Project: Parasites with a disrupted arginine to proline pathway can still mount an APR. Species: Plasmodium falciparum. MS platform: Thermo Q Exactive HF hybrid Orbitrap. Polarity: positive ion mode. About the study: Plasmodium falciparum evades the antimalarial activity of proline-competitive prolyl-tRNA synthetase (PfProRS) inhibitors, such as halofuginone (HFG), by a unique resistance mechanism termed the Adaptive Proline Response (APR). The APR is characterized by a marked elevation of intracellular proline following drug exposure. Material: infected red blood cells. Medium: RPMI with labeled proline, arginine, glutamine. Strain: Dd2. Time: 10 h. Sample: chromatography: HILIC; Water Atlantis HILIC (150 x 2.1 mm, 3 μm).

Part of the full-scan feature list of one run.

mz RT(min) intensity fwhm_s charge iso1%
100.076 1.68 2.8e6 11 - -
195.088 1.68 1.7e6 2 - -
536.165 1.69 1.3e6 4 1 39
125.090 1.69 1.3e6 2 - -
663.453 1.69 8.4e5 5 1 44
516.425 1.69 4.5e5 3 - -
118.065 1.69 4.5e5 2 - -
488.394 1.70 6.1e5 5 1 27
196.170 1.70 3.1e6 10 - -
149.023 1.70 9.9e5 1 - -
435.346 1.71 6.3e5 6 - -
634.649 1.71 5.8e5 4 1 44
447.346 1.71 8.7e5 5 1 32
682.361 1.72 3.3e6 5 1 38
149.023 1.72 1.9e6 1 - -
158.027 1.72 8.0e5 7 - -
436.341 1.72 6.8e5 4 1 25
409.183 1.73 1.0e6 4 1 18
186.222 1.73 8.7e5 2 - -
479.372 1.73 1.4e6 5 1 30
371.315 1.73 6.8e5 4 1 33
249.185 1.73 4.2e5 4 1 17
363.252 1.74 6.8e5 5 1 23
172.115 1.75 1.3e6 2 - -
171.138 1.76 1.1e6 4 1 11
403.232 1.76 4.0e5 4 1 25
149.023 1.76 2.5e6 4 - -
431.351 1.76 1.6e6 4 1 34
186.222 1.76 9.1e5 4 - -
201.232 1.76 9.1e5 2 - -
172.115 1.77 1.6e6 4 1 10
279.159 1.79 8.9e5 4 1 16
425.304 1.79 8.3e5 3 1 26
251.046 1.79 5.6e5 4 1 15
343.153 1.79 5.5e5 3 - -
163.075 1.79 1.5e6 3 1 11
546.285 1.81 9.9e5 3 1 41
713.654 1.81 4.4e5 3 1 47
531.407 1.81 1.9e6 3 1 35
512.300 1.81 1.5e6 4 1 32
463.377 1.81 9.5e5 7 - -
683.607 1.81 5.0e5 4 1 49
478.316 1.81 4.2e5 4 1 33
447.382 1.82 2.0e6 4 1 32
730.681 1.82 1.1e6 3 1 44
707.604 1.82 5.7e5 3 1 48
125.090 1.82 1.3e6 2 - -
430.375 1.82 4.5e5 3 1 12
81.070 1.82 4.2e5 2 - -
92.336 1.83 1.2e6 1 - -
91.054 1.83 8.6e5 1 - -
135.117 1.84 1.7e6 3 - -
105.070 1.84 8.7e5 1 1 9
397.382 1.84 3.7e6 3 1 30
429.372 1.84 1.7e6 3 - -
657.592 1.84 1.7e6 4 1 49
385.345 1.84 1.6e6 4 1 29
257.226 1.84 1.1e6 2 1 19
118.065 1.84 9.5e5 4 1 8
219.210 1.84 8.6e5 3 1 26
189.164 1.84 8.4e5 2 1 14
119.086 1.84 8.1e5 3 - -
313.288 1.84 5.4e5 3 1 27
285.257 1.84 5.3e5 2 - -
396.369 1.84 5.1e5 3 - -
93.070 1.84 5.0e5 3 - -
244.214 1.84 4.5e5 2 - -
223.988 1.85 3.0e6 5 1 7
383.366 1.85 2.7e6 3 1 25
92.337 1.85 2.6e6 2 - -
265.003 1.85 1.7e6 4 - -
175.148 1.85 1.5e6 2 1 17
81.070 1.85 1.2e6 3 - -
149.132 1.85 1.1e6 3 - -
272.969 1.85 8.9e5 4 - -
381.351 1.85 8.3e5 3 1 25
182.962 1.85 8.3e5 4 - -
259.241 1.85 8.2e5 2 1 17
107.085 1.85 7.5e5 3 1 10
233.226 1.85 7.3e5 2 - -
92.588 1.85 7.3e5 3 - -
273.257 1.85 4.7e5 3 1 26
196.170 1.85 2.4e6 4 - -
147.117 1.85 2.1e6 2 1 11
92.336 1.86 2.9e6 3 - -
161.132 1.86 2.5e6 2 1 12
100.075 1.86 2.2e6 2 - -
243.210 1.86 1.9e6 3 - -
121.101 1.86 1.4e6 3 1 10
395.366 1.86 1.4e6 3 - -
381.314 1.86 1.3e6 5 1 35
105.070 1.86 9.9e5 2 1 8
203.179 1.86 9.5e5 2 1 15
109.101 1.86 8.5e5 1 1 12
92.587 1.86 8.1e5 3 - -
393.285 1.86 6.7e5 5 1 28
217.195 1.86 6.0e5 3 - -
205.195 1.86 5.9e5 3 - -
133.101 1.86 5.8e5 3 - -
229.195 1.86 5.3e5 2 1 23
